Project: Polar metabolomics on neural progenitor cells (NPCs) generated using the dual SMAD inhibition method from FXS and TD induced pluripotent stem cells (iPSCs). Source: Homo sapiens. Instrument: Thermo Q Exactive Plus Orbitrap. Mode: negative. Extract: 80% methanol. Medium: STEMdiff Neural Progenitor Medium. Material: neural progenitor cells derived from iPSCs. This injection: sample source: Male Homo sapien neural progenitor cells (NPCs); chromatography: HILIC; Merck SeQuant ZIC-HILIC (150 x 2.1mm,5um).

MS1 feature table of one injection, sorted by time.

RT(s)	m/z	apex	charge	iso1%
525	160.051	7.9e5	-	-
525	168.042	7.1e5	-	-
525	134.046	6.5e5	-	-
525	146.071	5.9e5	-	-
525	164.045	5.5e5	-	-
525	280.036	5.2e5	-	-
525	165.077	4.3e5	-	-
525	139.050	4.1e5	-	-
525	204.088	3.4e5	-	-
525	156.056	3.0e5	-	-
525	142.040	3.0e5	-	-
525	149.035	2.4e5	-	-
525	190.061	2.4e5	-	-
525	196.022	2.4e5	-	-
525	176.082	2.4e5	-	-
525	104.024	2.1e5	-	-
525	143.035	2.0e5	-	-
525	153.029	1.8e5	-	-
525	147.055	1.7e5	-	-
525	201.089	1.7e5	-	-
525	188.093	1.6e5	-	-
525	123.038	1.6e5	-	-
525	216.052	1.6e5	-	-
525	215.057	1.4e5	-	-
525	163.050	1.4e5	-	-
526	138.066	7.3e5	-	-
526	210.078	4.2e5	-	-
526	117.020	3.7e5	-	-
526	161.082	3.6e5	-	-
526	228.064	3.5e5	-	-
526	158.071	2.6e5	-	-
526	199.062	2.4e5	-	-
526	137.046	2.4e5	-	-
526	84.019	1.8e5	-	-
526	123.030	1.8e5	-	-
526	79.029	1.5e5	-	-
526	84.027	1.4e5	-	-
526	108.032	1.4e5	-	-
526	152.082	1.3e5	-	-
526	144.019	1.2e5	-	-
528	147.066	1.1e6	-	-
528	216.089	5.3e5	-	-
528	214.073	5.0e5	-	-
528	132.024	3.3e5	-	-
528	205.072	3.3e5	-	-
528	135.030	2.9e5	-	-
528	151.061	2.9e5	-	-
528	155.035	2.8e5	-	-
528	211.073	2.8e5	-	-
528	158.035	2.7e5	-	-
528	217.073	2.7e5	-	-
528	169.051	2.4e5	-	-
528	224.094	2.0e5	-	-
528	301.065	2.0e5	1	8
528	189.041	1.9e5	-	-
528	155.045	1.7e5	-	-
528	207.088	1.6e5	-	-
528	149.054	1.6e5	-	-
528	282.111	1.5e5	-	-
528	119.035	1.5e5	-	-
528	259.095	1.5e5	-	-
528	123.066	1.4e5	-	-
528	427.125	1.4e5	-	-
528	206.068	1.4e5	-	-
528	126.018	1.3e5	-	-
528	234.099	1.3e5	-	-
528	106.048	1.2e5	-	-
528	207.052	1.2e5	-	-
528	548.191	2.3e5	1	14
529	198.078	7.3e5	-	-
529	187.062	7.3e5	-	-
529	202.073	6.7e5	-	-
529	173.046	6.6e5	-	-
529	184.062	5.9e5	-	-
529	116.024	5.1e5	-	-
529	213.089	4.2e5	-	-
529	203.093	3.2e5	-	-
529	196.062	3.1e5	-	-
529	89.013	2.8e5	-	-
529	193.072	2.8e5	-	-
529	199.073	2.6e5	-	-
529	203.057	2.6e5	-	-
529	89.042	2.6e5	-	-
529	329.060	2.5e5	1	10
529	185.046	2.1e5	-	-
529	315.096	2.0e5	-	-
529	115.029	1.9e5	-	-
529	218.104	1.8e5	-	-
529	220.083	1.7e5	-	-
529	102.018	1.7e5	-	-
529	212.057	1.7e5	-	-
529	219.088	1.7e5	-	-
529	118.003	1.6e5	-	-
529	148.062	1.6e5	-	-
529	187.073	1.3e5	-	-
529	343.091	1.2e5	-	-
530	300.049	5.3e5	-	-
530	133.026	2.1e5	-	-
530	213.078	1.8e5	-	-
530	217.083	1.6e5	-	-
530	215.067	1.6e5	-	-
530	167.056	1.4e5	-	-
530	168.077	1.3e5	-	-
530	185.154	1.3e5	-	-
531	287.050	5.1e5	1	9
531	520.145	1.6e5	1	15
532	162.040	5.7e5	-	-
532	154.011	4.7e5	-	-
532	337.078	2.7e5	1	10
532	272.054	1.5e5	-	-
532	118.050	1.2e5	-	-
533	132.035	2.9e5	-	-
533	192.066	2.3e5	-	-
533	354.073	1.2e5	-	-
535	103.998	1.5e5	-	-
535	229.011	1.3e5	1	9
535	334.126	6.2e5	1	13
536	236.077	2.5e5	-	-
536	247.094	1.2e5	-	-
536	308.099	3.9e5	1	16
538	248.984	1.3e5	-	-
538	304.061	1.6e5	-	-
538	448.004	1.4e5	-	-
539	468.129	6.5e5	1	19
539	259.022	5.6e5	-	-
539	346.056	1.4e5	-	-
539	415.077	2.0e5	-	-
540	190.017	1.1e6	-	-
540	135.029	9.6e5	-	-
540	251.003	1.8e5	-	-
540	182.963	1.6e5	-	-
540	504.000	1.3e5	-	-
541	429.058	9.1e5	1	11
541	604.131	2.4e5	1	17
541	393.095	2.3e5	1	9
542	356.976	2.0e5	-	-
542	288.006	2.0e5	-	-
542	313.044	1.4e5	-	-
542	231.998	1.3e5	-	-
542	260.023	1.3e5	1	19
542	323.029	7.1e5	1	9
542	232.010	6.6e5	1	7
542	487.100	3.4e5	1	16
542	428.027	3.1e5	-	-
542	328.981	2.3e5	1	12
542	278.999	1.8e5	-	-
542	654.083	1.5e5	-	-
543	192.017	6.0e5	-	-
543	113.023	4.5e5	-	-
543	157.013	4.2e5	-	-
543	120.980	3.0e5	-	-
543	443.047	2.9e5	1	11
543	207.014	1.9e5	-	-
543	632.100	2.4e5	1	18
543	289.995	1.5e5	-	-
545	73.028	4.0e5	-	-
545	839.094	2.0e5	-	-
545	130.061	1.7e5	-	-
546	345.023	4.7e5	1	12
546	103.039	3.5e5	-	-
546	380.026	2.4e5	-	-
546	684.052	1.8e5	-	-
546	88.011	1.4e5	-	-
546	317.028	1.3e5	-	-
546	402.992	1.2e5	-	-
547	138.066	6.0e5	-	-
547	360.016	5.0e5	-	-
547	112.050	4.7e5	-	-
547	94.003	3.9e5	-	-
547	115.014	2.2e5	-	-
547	97.003	1.8e5	-	-
547	143.035	1.8e5	-	-
547	132.038	1.5e5	-	-
547	84.019	1.4e5	-	-
547	192.077	1.3e5	-	-
547	148.062	1.3e5	-	-
547	76.987	1.3e5	-	-
548	273.038	2.3e5	1	10
549	258.038	7.0e5	1	7
549	398.956	5.0e5	1	10
549	280.104	4.5e5	1	5
549	228.957	1.3e5	-	-
549	144.019	1.2e5	-	-
549	450.102	1.3e5	-	-
550	613.140	1.1e6	1	25
550	145.013	1.0e6	-	-
550	628.057	8.0e5	1	18
550	246.968	6.2e5	-	-
550	85.028	4.0e5	-	-
550	401.057	1.4e5	-	-
551	476.075	3.1e5	1	14
551	294.993	1.6e5	-	-
552	209.030	1.1e6	-	-
552	165.040	3.5e5	-	-
552	324.945	3.0e5	1	11
552	74.992	2.5e5	-	-
552	372.971	3.2e5	1	14
553	390.982	2.7e5	-	-
553	198.954	1.3e5	-	-
555	111.007	7.1e5	-	-
555	172.957	4.5e5	-	-
555	90.970	2.3e5	-	-
555	171.040	2.0e5	-	-
555	328.059	1.5e5	-	-
555	154.946	1.4e5	-	-
556	99.007	4.9e5	-	-
556	229.083	4.2e5	-	-
556	166.995	2.3e5	-	-
556	203.067	1.9e5	-	-
557	83.012	1.9e5	-	-
557	344.976	1.7e5	-	-
557	201.986	1.4e5	-	-
558	323.078	1.5e5	-	-
559	102.026	4.6e5	-	-
559	217.989	4.2e5	-	-
559	308.015	2.5e5	-	-
559	161.993	2.3e5	-	-
559	347.040	2.0e5	1	10
559	303.013	1.0e6	1	4
559	444.032	4.3e5	-	-
559	340.998	3.6e5	-	-
559	466.015	2.1e5	-	-
560	233.078	2.8e5	-	-
560	275.125	2.4e5	1	14
560	295.967	2.2e5	-	-
560	260.089	1.4e5	1	9
561	422.972	1.4e5	-	-
562	82.040	1.1e6	-	-
562	110.035	1.1e6	-	-
562	125.034	9.2e5	-	-
562	90.008	9.2e5	-	-
562	111.019	7.9e5	-	-
562	94.003	7.5e5	-	-
562	202.073	7.4e5	-	-
562	161.046	7.3e5	-	-
562	75.007	7.2e5	-	-
562	138.066	7.0e5	-	-
562	177.077	6.9e5	-	-
562	146.035	6.8e5	-	-
562	152.045	5.8e5	-	-
562	123.019	5.5e5	-	-
562	150.030	5.3e5	-	-
562	167.996	5.3e5	-	-
562	297.956	5.1e5	-	-
562	113.034	4.4e5	-	-
562	115.014	4.2e5	-	-
562	120.019	4.1e5	-	-
562	191.057	3.9e5	-	-
562	165.077	3.9e5	-	-
562	219.978	3.8e5	-	-
562	400.990	3.7e5	-	-
562	174.066	3.6e5	-	-
562	104.024	3.5e5	-	-
562	132.019	3.3e5	-	-
562	205.072	3.3e5	-	-
562	135.066	2.9e5	-	-
562	137.046	2.9e5	-	-
562	467.091	2.8e5	1	20
562	98.035	2.7e5	-	-
562	84.019	2.4e5	-	-
562	100.003	2.4e5	-	-
562	162.030	2.3e5	-	-
562	126.030	2.3e5	-	-
562	76.003	2.1e5	-	-
562	217.073	2.0e5	-	-
562	94.040	2.0e5	-	-
562	193.035	1.9e5	-	-
562	117.044	1.8e5	-	-
562	530.173	1.8e5	-	-
562	153.030	1.8e5	-	-
562	141.029	1.7e5	-	-
562	123.030	1.7e5	-	-
562	119.035	1.7e5	-	-
562	76.987	1.6e5	-	-
562	180.040	1.6e5	-	-
562	79.029	1.5e5	-	-
562	215.093	1.5e5	-	-
562	168.040	1.5e5	-	-
562	192.077	1.5e5	-	-
562	420.964	1.4e5	-	-
562	252.924	1.4e5	-	-
562	212.057	1.4e5	-	-
562	126.018	1.4e5	-	-
562	137.071	1.4e5	-	-
562	129.029	1.3e5	-	-
562	72.992	1.3e5	-	-
562	115.029	1.3e5	-	-
562	259.971	5.8e5	-	-
562	357.948	4.2e5	-	-
562	284.947	1.4e5	-	-
562	234.913	1.2e5	-	-
563	107.043	1.1e6	1	16
563	93.008	1.0e6	-	-
563	147.066	9.9e5	-	-
563	149.046	8.8e5	-	-
563	172.062	8.3e5	-	-
563	187.062	7.7e5	-	-
563	173.046	7.2e5	-	-
563	119.024	6.7e5	-	-
563	216.089	6.1e5	-	-
563	164.046	6.0e5	-	-
563	138.030	5.1e5	-	-
563	116.024	5.0e5	-	-
563	214.073	5.0e5	-	-
563	108.055	4.8e5	-	-
563	201.077	4.7e5	-	-
563	158.046	4.6e5	-	-
563	178.061	4.1e5	-	-
563	108.038	4.1e5	-	-
563	161.082	4.0e5	-	-
563	117.020	3.9e5	-	-
563	228.089	3.6e5	-	-
563	193.072	3.5e5	-	-
563	212.094	3.5e5	-	-
563	135.019	3.5e5	-	-
563	176.046	3.4e5	-	-
563	119.060	3.4e5	-	-
563	151.050	3.4e5	-	-
563	196.062	3.2e5	-	-
563	174.078	3.2e5	-	-
563	159.030	3.2e5	-	-
563	204.088	3.0e5	-	-
563	162.077	3.0e5	-	-
563	151.061	2.9e5	-	-
563	158.035	2.9e5	-	-
563	241.084	2.7e5	-	-
563	155.035	2.7e5	-	-
563	203.057	2.7e5	-	-
563	191.093	2.7e5	-	-
563	169.051	2.6e5	-	-
563	199.073	2.5e5	-	-
563	230.104	2.5e5	-	-
563	89.013	2.4e5	-	-
563	118.003	2.4e5	-	-
563	156.056	2.3e5	-	-
563	377.922	2.3e5	-	-
563	149.035	2.2e5	-	-
563	211.073	2.2e5	-	-
563	189.041	2.1e5	-	-
563	180.077	2.1e5	-	-
563	185.046	2.0e5	-	-
563	188.093	1.9e5	-	-
563	143.035	1.8e5	-	-
563	172.051	1.8e5	-	-
563	170.046	1.8e5	-	-
563	190.061	1.8e5	-	-
563	218.104	1.7e5	-	-
563	158.054	1.7e5	-	-
563	141.066	1.7e5	-	-
563	219.088	1.7e5	-	-
563	176.082	1.7e5	-	-
563	206.068	1.7e5	-	-
563	194.056	1.6e5	-	-
563	220.083	1.5e5	-	-
563	139.014	1.5e5	-	-
563	168.077	1.4e5	-	-
563	231.100	1.4e5	-	-
563	164.065	1.4e5	-	-
563	217.084	1.4e5	-	-
563	124.014	1.4e5	-	-
563	172.070	1.3e5	-	-
563	127.014	1.3e5	-	-
563	227.068	1.2e5	-	-
563	99.055	1.2e5	-	-
563	261.029	7.3e5	1	5
563	326.989	3.3e5	-	-
563	335.966	2.3e5	-	-
563	314.880	1.5e5	-	-
563	455.925	1.4e5	-	-
563	455.912	1.3e5	1	17
563	489.994	1.3e5	-	-
563	404.054	1.2e5	-	-
565	433.942	2.4e5	-	-
565	307.007	1.8e5	-	-
565	500.931	1.6e5	-	-
565	325.184	3.5e5	1	19
565	423.162	1.9e5	-	-
565	672.939	1.5e5	-	-
565	574.962	1.4e5	-	-
566	96.958	3.9e5	-	-
566	311.169	2.6e5	-	-
566	555.865	2.5e5	-	-
566	96.998	2.4e5	-	-
566	479.870	1.6e5	-	-
566	288.997	1.5e5	-	-
566	457.889	7.6e5	1	7
566	531.920	2.2e5	-	-
567	96.959	6.6e5	-	-
567	96.975	4.3e5	-	-
567	280.036	2.0e5	-	-
567	402.995	1.5e5	-	-
569	115.002	9.8e5	-	-
569	178.939	9.7e5	-	-
569	390.901	9.3e5	-	-
569	80.962	5.7e5	-	-
569	213.078	2.2e5	-	-
569	240.089	2.0e5	-	-
569	96.506	1.5e5	-	-
569	279.164	1.4e5	-	-
569	258.100	1.2e5	-	-
